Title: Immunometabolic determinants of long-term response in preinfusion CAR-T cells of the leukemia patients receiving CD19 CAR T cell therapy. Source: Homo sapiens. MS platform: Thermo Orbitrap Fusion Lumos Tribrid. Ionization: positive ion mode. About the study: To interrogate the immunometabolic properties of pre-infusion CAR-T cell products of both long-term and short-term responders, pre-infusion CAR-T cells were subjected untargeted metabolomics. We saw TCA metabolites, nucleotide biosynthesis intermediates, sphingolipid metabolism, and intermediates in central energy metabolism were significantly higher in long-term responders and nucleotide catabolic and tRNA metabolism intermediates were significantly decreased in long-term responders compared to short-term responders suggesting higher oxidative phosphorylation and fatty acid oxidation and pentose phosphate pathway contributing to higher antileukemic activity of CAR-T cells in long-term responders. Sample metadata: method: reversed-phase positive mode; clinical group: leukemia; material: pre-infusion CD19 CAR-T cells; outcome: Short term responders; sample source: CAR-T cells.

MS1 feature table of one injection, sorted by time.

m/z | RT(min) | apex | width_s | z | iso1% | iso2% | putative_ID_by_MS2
756.5541 | 8.96 | 5.6e6 | 33 | 1 | 42 | - | C42H78NO8P [M+H]+
734.5693 | 8.96 | 5.5e6 | 55 | 1 | 46 | 11 |
798.5638 | 8.96 | 4.4e6 | 50 | 1 | 46 | - | C44H81NO9P+
828.7330 | 8.96 | 3.9e6 | 55 | 1 | 11 | - |
784.5834 | 8.96 | 3.7e6 | 60 | - | - | - |
796.5466 | 8.96 | 3.6e6 | 32 | 1 | 47 | - | C42H80NNaO9P+
800.7106 | 8.96 | 3.3e6 | 55 | - | - | - |
776.5733 | 8.96 | 2.7e6 | 25 | 1 | 37 | 10 |
703.5752 | 8.96 | 2.6e6 | 57 | 1 | 50 | 14 |
780.5524 | 8.96 | 2.5e6 | 50 | 1 | 49 | - | C42H80NNaO8P+
731.6068 | 8.96 | 2.2e6 | 58 | 1 | 45 | - | C41H84N2O6P+
706.5384 | 8.96 | 2.1e6 | 55 | 1 | 43 | - | PC 30:0, C38H76NO8P [M+H]+
772.5488 | 8.96 | 1.7e6 | 43 | 1 | 45 | - |
790.5595 | 8.96 | 1.4e6 | 46 | 1 | 44 | 19 |
139.9878 | 8.96 | 1.4e6 | 4 | - | - | - |
124.0869 | 9.01 | 6.0e6 | 5 | - | - | - |
399.2508 | 9.02 | 8.6e6 | 3 | 1 | 19 | 3 | Tri(butoxyethyl)phosphate, C18H39O7P [M+H]+
122.0964 | 9.03 | 1.7e6 | 6 | - | - | - | C8H12N+
355.2845 | 9.04 | 1.3e6 | 3 | 1 | 19 | - |
124.0869 | 9.07 | 6.5e6 | 2 | 1 | 7 | - |
774.5644 | 9.09 | 1.3e7 | 33 | 1 | 46 | - |
808.5837 | 9.09 | 2.5e6 | 50 | - | - | - |
788.6122 | 9.09 | 2.5e6 | 60 | 1 | 41 | - | PC 36:1, C44H86NO8P [M+H]+
810.5995 | 9.09 | 2.4e6 | 64 | 1 | 47 | - |
339.2715 | 9.09 | 1.7e6 | 33 | - | - | - | C21H39OS+
813.6844 | 9.09 | 1.6e6 | 57 | 1 | 51 | - | C47H94N2O6P+
812.6155 | 9.09 | 1.5e6 | 62 | - | - | - | PC 38:3, C46H86NO8P [M+H]+
124.0869 | 9.13 | 9.1e6 | 2 | - | - | - |
122.0964 | 9.15 | 1.7e6 | 8 | - | - | - | C8H12N+
800.5793 | 9.16 | 4.5e6 | 35 | 1 | 43 | - | C44H83NO9P+
785.5879 | 9.16 | 1.5e6 | 57 | - | - | - |
822.5617 | 9.16 | 1.4e6 | 33 | - | - | - |
340.3939 | 9.19 | 4.7e6 | 3 | 1 | 24 | 3 |
124.0869 | 9.21 | 1.2e7 | 3 | - | - | - |
122.0964 | 9.26 | 1.7e6 | 3 | - | - | - | C8H12N+
122.0964 | 9.32 | 1.6e6 | 5 | - | - | - | C8H12N+
124.0869 | 9.36 | 2.0e7 | 4 | 1 | 7 | - |
140.0817 | 9.36 | 2.0e6 | 3 | - | - | - | C6H10N3O+
113.0708 | 9.37 | 1.5e6 | 3 | - | - | - |
834.6003 | 9.38 | 2.0e6 | 64 | - | - | - |
